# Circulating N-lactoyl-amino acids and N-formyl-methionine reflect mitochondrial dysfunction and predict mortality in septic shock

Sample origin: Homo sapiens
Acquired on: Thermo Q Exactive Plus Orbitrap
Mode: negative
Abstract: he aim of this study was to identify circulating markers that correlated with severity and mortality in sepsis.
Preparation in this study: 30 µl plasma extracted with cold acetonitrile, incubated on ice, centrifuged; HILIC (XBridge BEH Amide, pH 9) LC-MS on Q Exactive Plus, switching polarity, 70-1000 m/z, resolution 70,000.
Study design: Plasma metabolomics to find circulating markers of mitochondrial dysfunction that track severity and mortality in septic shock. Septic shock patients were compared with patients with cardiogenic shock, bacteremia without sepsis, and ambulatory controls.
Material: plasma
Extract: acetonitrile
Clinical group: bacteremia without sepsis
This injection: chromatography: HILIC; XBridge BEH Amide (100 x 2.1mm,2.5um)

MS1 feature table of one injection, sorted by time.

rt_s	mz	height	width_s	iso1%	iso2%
278	118.051	7.1e4	8	-	-
278	339.110	6.1e4	11	-	-
278	113.061	4.9e4	13	-	-
278	152.007	4.4e4	10	-	-
278	80.012	3.8e4	8	-	-
278	180.952	3.2e4	8	-	-
279	99.007	6.9e5	11	-	-
279	102.056	3.5e5	6	-	-
279	178.072	3.3e5	6	-	-
279	244.032	2.2e5	5	-	-
279	100.986	2.0e5	10	-	-
279	156.053	1.7e5	12	-	-
279	286.079	1.7e5	5	-	-
279	265.123	1.6e5	5	-	-
279	173.057	1.2e5	13	-	-
279	152.048	1.2e5	6	-	-
279	142.996	1.0e5	7	-	-
279	144.975	9.9e4	6	-	-
279	296.099	9.8e4	8	-	-
279	217.119	7.6e4	6	-	-
279	326.125	7.2e4	6	-	-
279	332.145	6.8e4	6	-	-
279	196.994	6.4e4	10	-	-
279	156.001	5.5e4	51	-	-
279	399.136	4.9e4	5	-	-
279	282.057	4.1e4	6	-	-
279	122.022	4.0e4	26	-	-
279	92.038	3.7e4	17	-	-
279	235.046	3.5e4	6	-	-
280	94.981	5.2e5	6	-	-
280	334.126	3.7e5	5	-	-
280	283.030	1.9e5	6	-	-
280	132.997	1.8e5	10	-	-
280	198.114	1.3e5	5	-	-
280	321.130	1.0e5	5	-	-
280	159.078	1.0e5	6	-	-
280	145.062	9.2e4	6	-	-
280	204.088	7.4e4	6	-	-
280	185.076	7.0e4	6	-	-
280	185.093	6.7e4	5	-	-
280	76.970	6.3e4	7	-	-
280	210.077	5.9e4	5	-	-
280	135.030	5.6e4	19	-	-
280	325.077	5.1e4	6	-	-
280	243.135	4.5e4	6	-	-
280	173.082	3.7e4	23	-	-
280	175.025	3.4e4	16	-	-
281	213.113	8.4e4	5	-	-
281	375.152	8.2e4	5	-	-
281	209.067	7.8e4	6	-	-
281	148.040	7.5e4	16	-	-
281	225.088	6.4e4	7	-	-
281	234.976	6.3e4	50	-	-
281	159.066	3.4e4	10	-	-
283	209.057	3.9e5	6	11	-
283	286.017	1.8e5	12	-	-
283	226.058	1.1e5	9	-	-
283	321.994	3.9e4	5	-	-
284	140.029	3.2e5	5	-	-
284	266.014	2.2e5	6	-	-
284	469.056	2.0e5	11	-	-
284	142.087	1.4e5	7	-	-
284	244.006	1.1e5	12	-	-
284	346.038	9.8e4	12	-	-
284	368.020	7.1e4	9	-	-
284	225.996	5.1e4	9	-	-
284	198.001	4.3e4	11	-	-
284	106.986	4.0e4	5	-	-
284	261.973	3.9e4	8	-	-
284	173.093	3.7e4	5	-	-
285	182.023	6.7e5	7	-	-
285	311.666	5.4e5	6	31	-
285	504.132	3.2e5	7	20	-
285	403.122	2.1e5	6	-	-
285	624.339	1.2e5	5	-	-
285	283.078	1.2e5	7	-	-
285	182.004	9.6e4	11	-	-
285	294.993	6.2e4	7	-	-
285	183.378	4.4e4	5	-	-
285	826.233	4.4e4	5	-	-
285	181.000	4.3e4	13	-	-
285	530.148	3.7e4	6	-	-
286	365.071	8.2e5	7	10	-
286	468.171	8.2e5	5	16	-
286	222.135	6.0e5	7	12	-
286	214.102	3.8e5	5	-	-
286	673.192	3.0e5	5	19	-
286	122.000	2.8e5	8	-	-
286	322.065	2.8e5	6	-	-
286	608.048	2.0e5	7	24	-
286	305.039	1.5e5	6	-	-
286	166.003	1.4e5	7	-	-
286	397.116	9.2e4	13	-	-
286	297.146	8.2e4	6	-	-
286	106.044	7.9e4	5	-	-
286	107.050	5.3e4	5	-	-
286	343.187	5.3e4	5	-	-
286	88.988	4.0e4	14	-	-
286	211.083	3.9e4	5	-	-
286	94.005	3.9e4	46	-	-
286	709.154	3.9e4	5	-	-
286	108.020	3.5e4	31	-	-
286	278.044	3.3e4	6	-	-
287	146.046	8.1e5	4	-	-
287	385.088	5.1e5	7	13	-
287	147.030	4.9e5	17	-	-
287	262.070	3.4e5	8	11	-
287	403.027	3.1e5	8	10	-
287	111.031	3.0e5	9	-	-
287	797.096	2.2e5	7	29	-
287	140.023	1.5e5	11	-	-
287	590.109	1.5e5	7	-	-
287	339.056	1.3e5	11	-	-
287	163.040	9.0e4	7	-	-
287	202.049	8.3e4	7	-	-
287	383.122	7.4e4	5	-	-
287	351.074	6.8e4	12	-	-
287	466.205	6.6e4	5	-	-
287	281.957	5.7e4	11	-	-
287	813.070	5.3e4	6	-	-
287	344.073	4.5e4	6	-	-
287	338.060	4.3e4	8	-	-
287	914.174	4.2e4	5	-	-
287	401.062	4.1e4	5	-	-
287	160.911	3.8e4	33	-	-
287	102.038	3.8e4	49	-	-
287	407.070	3.5e4	6	-	-
287	214.997	3.4e4	8	-	-
287	247.019	3.0e4	7	-	-
289	84.951	2.7e5	19	-	-
289	112.015	2.7e5	13	-	-
289	360.130	2.2e5	7	-	-
289	524.101	2.1e5	5	-	-
289	136.040	1.2e5	7	-	-
289	217.083	1.2e5	7	-	-
289	379.069	1.0e5	14	-	-
289	267.010	9.0e4	11	-	-
289	467.091	6.9e4	7	-	-
289	324.073	6.9e4	9	-	-
289	410.148	6.8e4	6	-	-
289	277.074	4.8e4	12	-	-
289	378.073	4.2e4	7	-	-
289	284.052	3.3e4	7	-	-
289	280.084	3.3e4	7	-	-
289	169.087	3.0e4	41	-	-
290	264.035	5.8e5	12	-	-
290	239.991	2.8e5	12	-	-
290	181.949	2.1e5	8	-	-
290	165.023	1.7e5	8	-	-
290	227.140	1.7e5	6	-	-
290	182.113	1.6e5	12	-	-
290	196.061	1.5e5	5	-	-
290	409.035	1.4e5	9	-	-
290	182.117	9.8e4	5	-	-
290	241.988	9.3e4	11	-	-
290	109.041	9.1e4	51	-	-
290	122.025	8.4e4	41	-	-
290	124.040	5.2e4	50	-	-
290	238.025	5.1e4	8	-	-
290	180.701	5.0e4	9	-	-
290	544.114	4.9e4	5	-	-
290	447.009	4.6e4	5	-	-
290	183.379	4.5e4	6	-	-
290	125.024	4.1e4	8	-	-
290	551.059	3.9e4	5	-	-
290	217.037	3.7e4	6	-	-
291	82.954	6.5e5	16	-	-
291	339.092	4.3e5	9	-	-
291	534.050	3.5e5	4	-	-
291	182.059	1.1e5	6	-	-
291	218.033	8.2e4	6	-	-
291	171.066	6.5e4	13	-	-
291	182.050	6.2e4	12	-	-
291	154.051	4.3e4	5	-	-
291	148.034	4.2e4	19	-	-
291	110.036	3.9e4	18	-	-
292	145.014	4.0e5	14	-	-
292	198.075	3.5e5	6	-	-
292	156.053	2.7e5	12	-	-
292	326.088	2.4e5	6	-	-
292	296.135	2.0e5	5	-	-
292	124.002	1.5e5	6	-	-
292	681.046	1.1e5	4	-	-
292	333.056	1.1e5	5	-	-
292	204.088	1.1e5	9	-	-
292	345.003	9.7e4	7	-	-
292	218.103	9.2e4	6	-	-
292	351.011	6.9e4	9	-	-
292	156.064	6.6e4	7	-	-
292	299.968	6.6e4	12	-	-
292	343.995	5.0e4	15	-	-
292	175.061	4.2e4	15	-	-
292	158.939	3.7e4	42	-	-
293	307.047	5.0e5	6	-	-
293	476.025	4.0e5	7	-	-
293	227.961	3.6e5	6	-	-
293	326.109	3.2e5	9	13	-
293	134.895	3.1e5	9	-	-
293	189.040	1.8e5	6	-	-
293	104.036	1.6e5	7	-	-
